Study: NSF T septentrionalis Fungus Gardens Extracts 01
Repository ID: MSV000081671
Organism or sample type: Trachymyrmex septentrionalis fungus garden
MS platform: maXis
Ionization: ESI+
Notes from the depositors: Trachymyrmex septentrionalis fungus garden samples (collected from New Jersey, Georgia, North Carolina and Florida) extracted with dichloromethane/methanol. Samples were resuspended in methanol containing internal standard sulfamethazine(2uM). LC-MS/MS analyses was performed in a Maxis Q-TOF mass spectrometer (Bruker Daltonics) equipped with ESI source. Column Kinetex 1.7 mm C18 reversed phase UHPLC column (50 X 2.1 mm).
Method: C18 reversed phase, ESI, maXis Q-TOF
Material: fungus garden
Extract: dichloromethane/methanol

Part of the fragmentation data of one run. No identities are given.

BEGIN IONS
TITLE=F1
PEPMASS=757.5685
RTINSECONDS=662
184.074 38
221.107 3
223.056 3
287.175 3
292.198 3
309.256 3
515.385 3
516.372 3
599.498 5
645.457 9
646.460 3
694.498 4
755.513 10
757.566 100
END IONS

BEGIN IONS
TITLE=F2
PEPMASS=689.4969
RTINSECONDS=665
195.064 5
196.075 4
197.084 12
210.185 4
213.075 4
223.058 15
241.072 12
341.298 4
465.246 5
575.499 5
577.376 32
578.384 8
686.499 4
689.495 100
END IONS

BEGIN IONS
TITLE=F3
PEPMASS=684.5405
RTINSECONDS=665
195.066 13
221.042 65
221.080 13
223.060 14
224.066 13
239.055 100
240.060 18
241.072 76
313.123 11
407.239 13
469.424 11
575.794 11
576.196 11
613.503 12
END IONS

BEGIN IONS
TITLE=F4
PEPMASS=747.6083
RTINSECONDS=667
194.162 9
218.162 12
297.150 9
409.265 10
503.438 10
589.506 10
593.373 13
612.515 9
692.639 11
710.376 12
733.528 21
745.547 20
745.601 14
747.607 100
END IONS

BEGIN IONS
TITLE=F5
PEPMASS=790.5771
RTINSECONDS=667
184.074 6
195.069 5
205.195 6
263.235 5
283.262 5
467.386 6
481.280 5
481.388 5
575.504 9
733.515 5
786.589 13
787.597 11
788.591 14
790.584 100
END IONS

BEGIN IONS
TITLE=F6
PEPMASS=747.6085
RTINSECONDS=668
189.087 10
271.149 13
302.148 9
415.290 10
462.314 8
489.038 8
495.231 8
551.491 9
573.476 11
593.389 16
607.372 13
745.027 8
745.549 16
747.607 100
END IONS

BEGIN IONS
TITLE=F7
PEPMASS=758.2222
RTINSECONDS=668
184.072 54
225.040 16
239.095 30
281.053 32
299.060 100
301.061 29
341.018 36
355.072 18
359.024 64
361.026 17
415.037 63
416.039 17
417.032 26
429.094 38
END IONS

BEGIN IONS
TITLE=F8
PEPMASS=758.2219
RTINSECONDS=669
184.074 44
221.082 16
225.042 31
239.096 44
281.051 28
299.063 100
300.064 35
341.015 24
355.072 45
359.026 64
360.029 27
415.037 58
416.039 29
429.089 24
END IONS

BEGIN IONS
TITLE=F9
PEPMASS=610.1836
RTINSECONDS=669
239.094 39
266.999 21
281.050 11
285.011 42
286.014 14
299.062 49
303.019 16
344.980 18
355.070 100
356.071 30
357.068 30
373.073 11
415.033 14
419.001 13
END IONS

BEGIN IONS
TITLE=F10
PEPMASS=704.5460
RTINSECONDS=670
189.125 17
190.121 20
286.143 42
304.154 33
305.153 18
322.165 100
350.162 34
359.030 16
434.294 79
435.293 32
462.279 27
480.298 31
561.478 21
704.546 32
END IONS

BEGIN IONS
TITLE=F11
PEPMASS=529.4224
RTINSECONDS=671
221.221 6
251.065 5
309.328 4
331.107 4
404.199 4
476.458 4
497.393 100
498.403 40
499.398 8
511.391 4
513.480 4
515.403 5
527.398 14
529.421 78
END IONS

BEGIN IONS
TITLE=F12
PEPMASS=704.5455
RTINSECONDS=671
190.123 17
277.161 23
286.143 87
304.153 91
305.159 22
322.164 74
350.159 53
355.065 25
416.278 19
434.290 100
435.297 22
462.292 69
463.292 32
546.410 29
END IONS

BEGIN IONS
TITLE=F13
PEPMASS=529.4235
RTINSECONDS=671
484.324 6
485.301 3
486.465 5
487.452 3
495.362 4
497.395 96
498.400 33
499.402 12
499.550 7
526.397 6
526.478 6
527.394 5
527.507 5
529.420 100
END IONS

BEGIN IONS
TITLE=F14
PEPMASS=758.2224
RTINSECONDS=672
225.044 31
239.096 30
281.052 26
299.061 100
300.062 28
301.060 16
341.018 33
355.070 45
356.072 14
359.029 68
360.030 22
415.038 60
416.038 18
429.088 19
END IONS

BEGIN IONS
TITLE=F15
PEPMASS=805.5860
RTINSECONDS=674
198.978 16
237.145 16
294.210 19
299.242 18
340.222 20
361.040 16
416.299 15
446.275 18
508.227 16
619.447 24
675.448 16
769.535 17
803.606 17
805.576 100
END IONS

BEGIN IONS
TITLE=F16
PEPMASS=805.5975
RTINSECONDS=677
197.084 100
291.193 61
343.005 61
366.124 78
376.243 61
440.283 67
463.215 78
576.503 62
577.525 62
620.458 68
680.476 66
747.476 70
803.535 68
803.577 91
END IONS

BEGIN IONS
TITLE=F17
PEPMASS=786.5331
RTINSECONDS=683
184.078 25
440.212 11
475.152 12
495.267 39
496.274 22
551.275 11
551.322 98
552.326 58
607.389 100
608.385 24
609.388 17
663.450 48
664.457 25
669.324 14
END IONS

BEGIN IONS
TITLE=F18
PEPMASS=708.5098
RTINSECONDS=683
222.032 14
495.270 46
496.262 14
497.274 19
498.257 17
551.322 100
552.337 39
559.504 18
607.397 79
607.477 15
608.383 33
647.425 46
664.319 19
687.454 39
END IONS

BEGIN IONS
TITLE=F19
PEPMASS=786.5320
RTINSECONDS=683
184.071 9
185.082 7
378.330 7
439.199 8
495.263 28
496.279 13
551.325 100
552.334 48
607.390 86
608.394 63
609.397 14
663.454 42
664.455 19
665.453 7
END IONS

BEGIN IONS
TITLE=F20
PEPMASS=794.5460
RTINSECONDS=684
218.029 10
286.004 8
355.080 9
495.261 40
497.271 8
551.326 100
552.341 26
607.387 97
608.396 50
663.449 57
664.453 11
665.453 15
755.351 8
757.369 11
END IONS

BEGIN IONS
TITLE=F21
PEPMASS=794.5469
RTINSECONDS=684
215.149 10
447.349 8
495.262 28
496.268 23
551.325 96
552.331 35
553.329 18
607.388 100
608.385 24
609.393 10
663.457 63
664.448 20
665.464 12
755.360 12
END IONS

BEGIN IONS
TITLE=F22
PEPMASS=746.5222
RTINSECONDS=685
183.045 17
195.004 40
217.194 18
226.041 17
297.280 16
495.264 38
496.262 29
551.327 33
553.339 21
607.395 60
608.393 46
685.435 100
686.439 58
743.508 26
END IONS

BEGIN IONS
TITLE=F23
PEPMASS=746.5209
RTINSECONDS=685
195.005 20
531.399 17
551.335 31
607.391 66
608.394 32
656.464 15
664.478 15
685.439 100
686.438 95
687.456 37
687.611 14
742.530 14
743.519 19
746.526 24
END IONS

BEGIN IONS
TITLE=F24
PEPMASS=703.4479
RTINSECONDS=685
268.977 11
287.010 12
299.060 20
301.062 11
319.218 12
355.065 22
407.333 12
495.280 13
668.553 15
685.438 100
686.432 35
687.437 13
701.436 11
701.459 12
END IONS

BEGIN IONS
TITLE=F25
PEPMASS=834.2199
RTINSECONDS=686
223.060 19
281.053 15
299.058 46
300.059 21
355.070 100
356.066 56
357.069 14
359.025 30
360.026 13
371.105 17
372.106 26
415.035 11
429.093 35
685.442 14
END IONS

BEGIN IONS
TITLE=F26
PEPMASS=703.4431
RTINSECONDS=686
223.062 27
225.045 25
299.055 17
342.025 19
355.076 24
390.261 18
410.323 20
551.494 17
561.497 18
579.360 18
685.434 100
686.436 63
687.451 38
701.662 20
END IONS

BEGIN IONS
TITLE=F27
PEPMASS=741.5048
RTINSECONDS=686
419.369 10
445.408 12
456.300 11
467.364 10
475.225 9
551.501 21
552.345 11
599.500 22
685.443 32
686.445 19
738.594 11
738.635 11
739.676 9
741.506 100
END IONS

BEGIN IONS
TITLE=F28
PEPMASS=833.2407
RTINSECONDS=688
239.099 55
240.101 18
281.054 14
299.060 60
324.175 11
326.960 11
355.073 100
356.067 48
357.070 39
359.031 25
415.040 29
418.039 12
420.995 12
429.095 12
END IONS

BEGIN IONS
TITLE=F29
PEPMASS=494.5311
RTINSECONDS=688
173.134 20
337.378 5
395.214 14
403.388 8
435.466 8
463.457 6
477.220 4
491.324 9
492.483 8
494.530 100
END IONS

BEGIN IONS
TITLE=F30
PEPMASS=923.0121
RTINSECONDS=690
299.061 20
308.047 21
371.107 17
410.285 17
569.215 19
572.222 13
645.225 31
645.262 21
647.221 14
778.984 12
817.169 17
919.606 22
920.634 18
923.025 100
END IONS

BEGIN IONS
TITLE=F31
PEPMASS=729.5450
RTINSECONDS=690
251.249 10
331.187 11
356.127 10
433.308 100
434.326 21
435.315 10
537.484 12
563.399 11
669.633 11
685.436 27
686.426 22
701.591 50
727.482 30
729.547 29
END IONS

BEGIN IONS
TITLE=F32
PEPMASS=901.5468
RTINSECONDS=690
234.980 17
239.096 39
303.026 15
355.072 30
563.234 23
564.241 21
622.235 30
623.244 100
624.269 25
625.269 32
686.445 17
885.554 18
886.554 15
901.541 72
END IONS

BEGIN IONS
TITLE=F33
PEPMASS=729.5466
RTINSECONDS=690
195.008 18
199.108 16
319.232 16
352.225 16
405.345 16
433.307 93
434.310 25
685.440 87
686.443 39
687.437 18
701.583 46
727.484 100
727.980 25
729.541 36
END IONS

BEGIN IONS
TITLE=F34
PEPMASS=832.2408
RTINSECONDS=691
221.084 15
225.044 10
239.097 21
281.050 13
299.063 52
341.015 12
355.070 100
356.071 18
357.067 21
359.031 17
373.080 11
415.038 29
418.996 9
429.086 20
END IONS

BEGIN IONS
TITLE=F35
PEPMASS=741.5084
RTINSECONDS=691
194.997 5
278.206 6
335.337 7
395.361 7
525.431 7
551.502 7
552.497 7
599.491 15
600.532 9
675.519 6
686.423 5
705.613 9
739.627 7
741.504 100
END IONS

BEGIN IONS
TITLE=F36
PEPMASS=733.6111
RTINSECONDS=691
217.142 18
267.151 13
433.296 12
434.310 22
564.347 12
578.445 13
701.465 14
701.580 100
702.585 58
703.586 18
720.500 15
730.575 13
731.677 13
733.611 81
END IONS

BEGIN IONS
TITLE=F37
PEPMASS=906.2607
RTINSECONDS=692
221.086 36
225.043 27
239.095 44
281.052 36
299.062 64
341.023 46
355.071 100
356.074 62
359.029 92
360.032 56
415.037 25
429.088 96
430.091 65
903.571 26
END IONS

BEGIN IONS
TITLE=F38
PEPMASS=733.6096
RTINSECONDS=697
199.145 12
231.204 12
243.136 13
278.234 12
297.167 14
319.221 13
559.485 23
575.491 16
701.583 100
702.597 43
703.599 17
730.548 21
731.547 29
733.603 59
END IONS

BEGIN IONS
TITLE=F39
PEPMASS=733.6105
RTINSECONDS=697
195.003 40
307.238 12
433.312 21
435.305 17
469.334 15
521.073 15
537.501 12
688.681 13
698.470 16
701.582 100
702.583 45
703.610 12
730.397 12
733.605 56
END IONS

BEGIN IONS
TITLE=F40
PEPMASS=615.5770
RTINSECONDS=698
249.211 10
267.003 10
274.183 10
309.009 8
337.158 7
543.389 11
559.003 8
577.962 10
584.466 6
584.575 6
613.642 6
615.576 100
END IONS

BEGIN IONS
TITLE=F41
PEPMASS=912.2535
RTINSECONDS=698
239.096 67
299.062 48
301.062 42
342.029 34
343.015 32
355.069 86
356.072 74
357.070 100
359.026 55
360.032 41
361.026 31
429.092 38
430.092 56
431.084 86
END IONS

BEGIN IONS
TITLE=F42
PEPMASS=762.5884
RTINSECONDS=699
184.072 19
283.257 12
293.244 13
322.241 11
337.221 12
362.196 14
447.347 11
504.417 12
650.457 13
651.468 11
706.627 100
707.640 40
760.587 13
762.591 76
END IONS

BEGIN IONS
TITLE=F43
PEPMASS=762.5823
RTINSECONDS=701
282.048 10
325.168 10
492.354 18
494.342 17
554.871 10
606.466 18
607.476 13
650.463 18
706.625 66
707.620 16
708.662 11
759.574 19
760.564 11
762.587 100
END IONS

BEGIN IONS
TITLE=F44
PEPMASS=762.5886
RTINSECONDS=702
185.075 10
211.139 10
264.267 9
383.217 11
421.221 10
452.323 9
466.400 11
599.500 25
604.439 11
607.471 10
660.621 9
706.630 54
720.448 9
762.589 100
END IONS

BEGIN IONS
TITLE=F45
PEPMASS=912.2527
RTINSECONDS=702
225.045 39
239.097 76
299.062 63
300.062 33
301.060 41
355.071 100
356.071 77
357.074 92
359.030 49
360.028 45
361.026 63
429.089 52
430.089 63
431.086 50
END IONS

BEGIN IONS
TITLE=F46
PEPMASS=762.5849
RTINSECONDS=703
184.075 43
307.140 17
334.204 16
448.342 39
599.498 34
607.479 22
650.462 26
706.639 61
707.614 17
707.642 18
719.456 20
759.554 19
760.577 22
762.584 100
END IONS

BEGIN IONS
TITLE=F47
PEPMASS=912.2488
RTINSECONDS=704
239.093 88
240.097 50
299.062 60
355.076 38
356.070 92
357.071 100
359.030 58
360.034 34
361.024 55
429.090 74
430.088 54
431.087 69
432.088 38
631.252 68
END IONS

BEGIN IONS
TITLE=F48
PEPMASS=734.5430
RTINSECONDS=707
178.051 8
195.013 8
391.305 8
435.325 11
532.439 8
589.409 8
676.582 100
677.586 56
678.592 11
693.454 9
701.583 29
702.588 18
731.559 10
732.465 7
END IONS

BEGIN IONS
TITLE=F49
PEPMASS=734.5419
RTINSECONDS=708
192.165 5
330.253 6
403.072 6
419.222 7
495.031 6
495.819 7
615.498 9
616.506 5
676.584 100
677.590 54
678.593 13
701.589 13
702.587 7
719.484 6
END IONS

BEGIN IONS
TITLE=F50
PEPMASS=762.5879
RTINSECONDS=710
184.070 4
185.072 4
324.148 5
347.260 4
383.333 4
434.322 4
494.373 5
504.236 4
650.463 29
651.465 9
652.504 5
701.887 4
706.629 5
762.590 100
END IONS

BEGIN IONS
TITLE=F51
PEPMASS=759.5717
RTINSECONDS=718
184.073 100
197.077 18
202.166 15
303.226 16
349.202 20
364.228 17
599.493 21
606.479 14
621.487 14
650.468 15
726.503 16
756.481 26
757.010 19
757.574 27
END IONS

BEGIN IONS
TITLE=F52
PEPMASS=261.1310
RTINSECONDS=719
184.098 10
204.072 11
210.888 7
219.156 11
258.739 5
261.131 100
END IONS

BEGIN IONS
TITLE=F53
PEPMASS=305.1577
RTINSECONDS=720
195.871 8
217.883 7
232.128 8
234.127 8
243.910 10
245.880 7
268.161 11
303.151 5
305.156 100
END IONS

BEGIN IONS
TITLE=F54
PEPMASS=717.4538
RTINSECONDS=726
195.004 70
335.301 13
461.200 28
475.239 15
523.473 42
546.464 12
573.489 14
574.486 26
575.504 29
576.509 20
577.509 11
603.527 22
621.491 12
717.448 100
END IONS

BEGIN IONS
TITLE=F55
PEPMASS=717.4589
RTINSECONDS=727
195.004 100
293.201 26
462.205 28
523.467 77
525.468 40
545.448 27
573.486 69
575.505 67
577.527 29
578.510 38
598.496 27
603.538 29
631.392 28
714.539 28
END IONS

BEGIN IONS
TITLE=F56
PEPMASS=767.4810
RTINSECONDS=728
184.074 41
198.975 29
226.953 14
283.029 13
497.229 7
498.235 6
573.481 8
595.468 6
598.779 6
611.513 6
613.493 6
742.739 8
765.426 6
767.477 100
END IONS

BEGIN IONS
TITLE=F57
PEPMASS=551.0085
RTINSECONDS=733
293.227 87
374.453 78
376.945 85
400.176 67
430.056 100
447.213 71
459.354 67
461.033 66
469.893 74
488.776 68
497.475 76
529.984 77
532.874 70
536.492 73
END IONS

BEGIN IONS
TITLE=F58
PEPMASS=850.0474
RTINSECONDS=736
209.970 8
232.926 10
299.249 9
523.468 8
529.252 10
591.495 9
623.077 9
625.831 8
638.256 8
673.014 8
727.719 8
728.237 7
808.000 100
808.260 8
END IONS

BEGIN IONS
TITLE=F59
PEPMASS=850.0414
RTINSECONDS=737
299.257 14
523.475 8
524.474 9
560.889 7
675.977 8
677.376 8
682.929 9
702.046 8
746.602 8
808.003 100
809.012 31
809.616 10
810.003 9
850.046 7
END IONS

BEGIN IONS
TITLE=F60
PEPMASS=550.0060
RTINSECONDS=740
326.859 73
338.125 92
383.968 70
385.296 82
408.844 72
414.850 68
416.818 100
427.345 70
442.770 67
468.161 76
471.326 76
471.419 70
471.765 90
483.100 68
END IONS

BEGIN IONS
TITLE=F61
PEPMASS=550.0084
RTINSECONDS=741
241.052 79
273.826 95
338.906 72
363.726 100
374.284 75
379.963 81
410.720 69
422.470 83
424.030 68
432.411 74
455.686 68
462.983 74
525.895 74
540.126 73
END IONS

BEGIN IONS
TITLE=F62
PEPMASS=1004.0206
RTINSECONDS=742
216.067 7
230.892 8
274.947 8
313.927 8
481.944 7
548.700 9
601.865 7
758.068 9
773.554 7
825.590 7
943.990 100
944.998 21
945.984 8
998.651 8
END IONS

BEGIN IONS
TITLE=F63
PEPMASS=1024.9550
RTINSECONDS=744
231.942 13
453.082 13
648.797 18
713.014 23
783.104 15
901.482 16
922.004 37
943.995 15
983.910 24
1001.937 100
1003.940 40
1013.954 13
1022.045 15
1024.970 22
END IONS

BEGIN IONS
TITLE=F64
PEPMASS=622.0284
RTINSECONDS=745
291.945 16
361.972 14
371.978 16
395.900 15
403.170 13
451.325 13
493.343 13
502.390 14
509.066 14
537.099 19
540.000 13
540.047 36
610.698 13
622.032 100
END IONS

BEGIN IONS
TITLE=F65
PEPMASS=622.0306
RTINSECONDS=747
173.134 8
332.955 8
335.861 9
383.285 7
438.246 7
455.829 8
463.864 8
473.101 8
477.983 7
498.708 11
540.008 15
553.143 8
558.008 11
622.027 100
END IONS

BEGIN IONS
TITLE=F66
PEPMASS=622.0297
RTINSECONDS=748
303.006 15
319.908 14
335.309 13
393.974 13
401.315 15
401.849 20
475.271 11
484.380 15
490.943 12
506.889 11
539.996 13
546.539 17
558.024 18
622.034 100
END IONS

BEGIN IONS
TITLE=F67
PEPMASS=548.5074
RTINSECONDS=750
328.957 69
329.950 100
330.135 70
337.206 81
369.347 51
394.466 61
416.806 53
421.051 63
424.722 80
427.786 70
445.514 78
461.747 73
479.677 52
545.265 61
END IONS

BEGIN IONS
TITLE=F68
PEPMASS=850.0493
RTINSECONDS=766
318.000 12
436.260 12
597.945 8
641.805 11
655.986 6
675.954 8
679.155 7
681.732 8
694.772 7
709.933 7
714.719 6
719.671 8
808.005 100
809.002 16
END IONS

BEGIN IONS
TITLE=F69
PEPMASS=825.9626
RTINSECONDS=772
367.974 14
439.139 15
464.902 13
509.835 17
579.831 14
593.784 14
614.835 13
638.811 12
681.111 13
683.784 12
747.972 17
822.015 13
822.070 16
825.972 100
END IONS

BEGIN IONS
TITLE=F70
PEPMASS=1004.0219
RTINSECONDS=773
206.084 9
390.004 10
510.501 10
604.722 12
629.938 17
643.868 9
648.999 10
663.774 10
756.704 12
801.780 10
897.959 10
943.995 100
945.001 27
945.981 13
END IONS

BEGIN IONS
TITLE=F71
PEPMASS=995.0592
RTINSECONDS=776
371.102 6
447.793 7
447.877 9
617.039 13
698.378 9
730.427 11
751.579 8
756.632 7
772.908 6
842.705 7
849.609 9
922.010 100
922.202 6
923.007 15
END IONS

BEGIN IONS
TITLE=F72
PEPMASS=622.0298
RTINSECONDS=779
198.970 7
309.992 8
336.987 7
353.959 8
406.916 8
412.886 9
438.909 5
466.851 6
470.548 8
506.964 7
535.432 7
540.005 16
541.805 6
622.029 100
END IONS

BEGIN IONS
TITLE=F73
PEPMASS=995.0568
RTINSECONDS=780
140.060 8
422.897 9
570.137 10
575.005 14
608.785 12
630.742 15
646.816 10
646.894 19
710.299 10
725.693 8
777.530 12
874.097 8
922.011 100
922.999 26
END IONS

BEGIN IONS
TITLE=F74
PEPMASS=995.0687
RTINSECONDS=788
449.927 14
487.926 11
559.669 8
564.760 9
618.026 20
673.914 15
736.640 10
743.904 9
883.005 12
922.003 100
922.105 13
923.033 22
923.368 8
924.009 19
END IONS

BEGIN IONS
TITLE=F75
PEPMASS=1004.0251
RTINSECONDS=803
281.172 10
321.162 8
471.510 11
602.992 13
607.197 8
616.716 8
671.893 11
711.919 9
746.148 9
881.996 8
922.016 11
922.082 8
943.995 100
944.998 13
END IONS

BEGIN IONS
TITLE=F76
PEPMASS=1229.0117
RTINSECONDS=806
191.795 11
309.088 8
642.024 9
656.941 7
673.464 11
731.708 8
922.004 9
924.031 10
930.584 9
988.536 7
995.603 11
1010.816 7
1116.973 8
1229.027 100
END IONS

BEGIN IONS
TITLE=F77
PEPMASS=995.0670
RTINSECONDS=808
398.911 12
450.900 9
484.529 8
590.694 7
629.940 7
696.790 8
708.844 8
720.905 8
726.301 8
734.222 8
806.700 9
922.010 100
923.015 16
923.174 11
END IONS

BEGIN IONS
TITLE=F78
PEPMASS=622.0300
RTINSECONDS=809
248.888 9
332.980 9
380.874 7
408.877 6
424.950 6
427.040 10
457.913 8
477.983 9
482.883 6
495.935 7
537.001 8
540.012 25
558.018 12
622.035 100
END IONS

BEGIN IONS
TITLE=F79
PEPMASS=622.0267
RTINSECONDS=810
221.034 5
251.989 8
309.969 7
326.963 5
371.967 7
375.459 7
379.448 7
396.933 5
413.964 6
455.780 7
489.997 8
539.999 6
558.010 11
622.026 100
END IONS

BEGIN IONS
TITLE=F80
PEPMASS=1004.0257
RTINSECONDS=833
447.950 11
530.076 8
664.701 10
664.740 8
681.798 8
688.711 11
809.952 8
810.946 9
830.769 10
848.625 10
921.998 18
943.996 100
944.985 20
946.014 12
END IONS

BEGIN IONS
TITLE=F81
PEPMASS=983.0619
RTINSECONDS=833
391.930 12
407.407 11
434.914 10
634.613 9
680.452 10
721.097 10
722.128 9
726.586 8
749.833 13
913.897 10
922.012 100
923.011 37
923.993 10
943.961 8
END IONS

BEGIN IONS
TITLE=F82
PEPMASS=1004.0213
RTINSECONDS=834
426.934 9
480.491 11
562.808 7
591.859 10
627.856 13
675.245 7
756.298 9
770.561 9
797.909 8
843.799 9
892.873 7
943.992 100
944.988 23
945.994 7
END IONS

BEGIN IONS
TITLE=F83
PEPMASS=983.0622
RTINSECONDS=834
282.870 10
449.120 7
558.901 10
674.952 9
759.765 7
804.673 6
826.640 10
828.632 7
884.646 7
922.015 100
922.116 12
922.167 6
923.012 36
924.031 13
END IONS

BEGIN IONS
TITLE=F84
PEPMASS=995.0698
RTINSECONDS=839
456.861 9
570.869 7
612.884 7
699.125 12
711.768 6
728.628 6
744.547 7
810.813 12
858.067 6
871.716 8
872.877 6
922.006 100
923.013 30
925.033 13
END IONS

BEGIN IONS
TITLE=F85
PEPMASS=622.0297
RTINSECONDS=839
226.067 9
260.950 11
300.927 9
318.767 10
393.969 16
398.997 8
414.938 9
417.174 11
446.879 15
454.821 9
498.871 8
502.868 10
526.945 8
622.029 100
END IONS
